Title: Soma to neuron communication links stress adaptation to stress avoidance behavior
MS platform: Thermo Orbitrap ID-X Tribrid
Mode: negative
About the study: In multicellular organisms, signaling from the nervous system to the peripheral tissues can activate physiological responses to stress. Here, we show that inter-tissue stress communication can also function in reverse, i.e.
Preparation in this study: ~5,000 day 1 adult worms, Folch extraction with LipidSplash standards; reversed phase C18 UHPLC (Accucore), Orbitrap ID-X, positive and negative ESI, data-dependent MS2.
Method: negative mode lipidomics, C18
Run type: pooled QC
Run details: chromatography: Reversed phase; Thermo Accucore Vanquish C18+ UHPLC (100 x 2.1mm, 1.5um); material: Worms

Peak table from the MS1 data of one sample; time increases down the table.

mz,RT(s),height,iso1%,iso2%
847.5806,848,9.5e4,40,-
896.6369,848,5.2e4,-,-
712.5274,848,5.2e4,-,-
736.5281,850,2.7e5,45,-
615.5203,850,1.7e5,-,-
738.5446,850,1.3e5,49,-
704.5230,851,1.4e5,47,-
808.5850,851,9.4e4,62,-
784.5853,851,8.6e4,-,-
764.5596,851,7.0e4,-,-
274.1012,851,4.3e4,-,-
848.5411,853,1.3e5,-,-
832.5472,854,1.6e5,70,-
728.5238,854,4.7e4,-,-
597.4918,856,1.5e5,-,-
836.6131,857,6.4e4,-,-
257.2396,857,5.4e4,-,-
816.6200,859,2.4e5,50,-
915.6408,859,2.0e5,52,-
828.5751,859,1.1e5,57,-
688.5728,859,8.8e4,-,-
697.5621,859,8.4e4,-,-
369.1551,859,7.7e4,-,-
301.0928,859,5.1e4,-,-
257.2120,859,5.0e4,-,-
389.2541,859,4.5e4,-,-
798.5259,860,1.3e5,-,-
806.5906,860,8.7e4,-,-
649.5046,860,6.3e4,-,-
531.2444,860,5.8e4,-,-
789.5644,860,5.7e4,-,-
305.1241,860,5.6e4,-,-
850.5570,860,5.0e4,-,-
415.1605,860,4.5e4,-,-
685.5625,862,2.7e5,61,-
675.5331,862,2.3e5,45,-
321.1918,862,5.2e4,-,-
559.3485,862,4.5e4,-,-
774.5645,863,3.6e5,46,-
894.6218,863,3.1e5,56,-
661.5046,863,2.4e5,44,-
761.5929,863,1.7e5,55,-
345.1188,863,4.5e4,-,-
764.5591,865,2.4e5,44,-
493.4623,865,9.3e4,-,-
896.6372,866,2.6e5,45,-
433.2076,866,2.3e5,-,-
940.6246,866,1.0e5,58,-
675.4757,866,8.9e4,-,-
914.6087,866,8.5e4,-,-
365.2670,866,8.5e4,-,-
761.5352,866,8.2e4,-,-
337.2362,866,6.5e4,-,-
682.5045,866,6.0e4,-,-
267.1601,866,5.6e4,-,-
261.1706,866,4.7e4,-,-
313.0784,868,3.0e5,-,-
702.4949,868,2.1e5,39,-
686.5116,868,1.9e5,-,-
642.5676,868,1.3e5,-,-
685.5044,868,1.1e5,-,-
806.5317,868,9.8e4,-,-
854.6274,868,7.4e4,-,-
689.5315,868,7.2e4,-,-
798.5644,869,8.3e4,-,-
738.5436,871,2.3e5,51,-
754.5382,871,2.1e5,51,-
332.1431,871,6.6e4,-,-
474.2860,871,6.2e4,-,-
908.6375,871,5.8e4,-,-
483.3686,871,4.4e4,-,-
824.5415,872,3.4e5,56,-
1486.0847,872,1.6e5,-,-
545.2965,872,7.3e4,-,-
521.2600,872,6.1e4,-,-
551.3072,872,5.3e4,-,-
577.2864,872,5.1e4,-,-
437.2387,872,4.5e4,-,-
416.2005,872,4.3e4,-,-
762.5432,874,2.1e5,40,-
1474.0847,874,1.9e5,99,41
812.5792,874,1.2e5,-,-
786.5267,874,1.0e5,-,-
649.5046,874,7.4e4,-,-
399.3113,874,5.7e4,-,-
507.2444,874,5.6e4,-,-
371.1344,874,5.6e4,-,-
411.2020,874,5.3e4,-,-
409.3320,874,4.7e4,-,-
435.2232,875,1.5e5,-,-
623.4889,875,1.4e5,-,-
848.6455,875,1.4e5,60,-
341.2694,875,8.1e4,-,-
389.2905,875,7.0e4,-,-
289.0928,875,6.7e4,-,-
404.2004,875,5.4e4,-,-
513.2701,875,4.8e4,-,-
551.2705,875,4.7e4,-,-
471.3325,875,4.6e4,-,-
507.2808,875,4.6e4,-,-
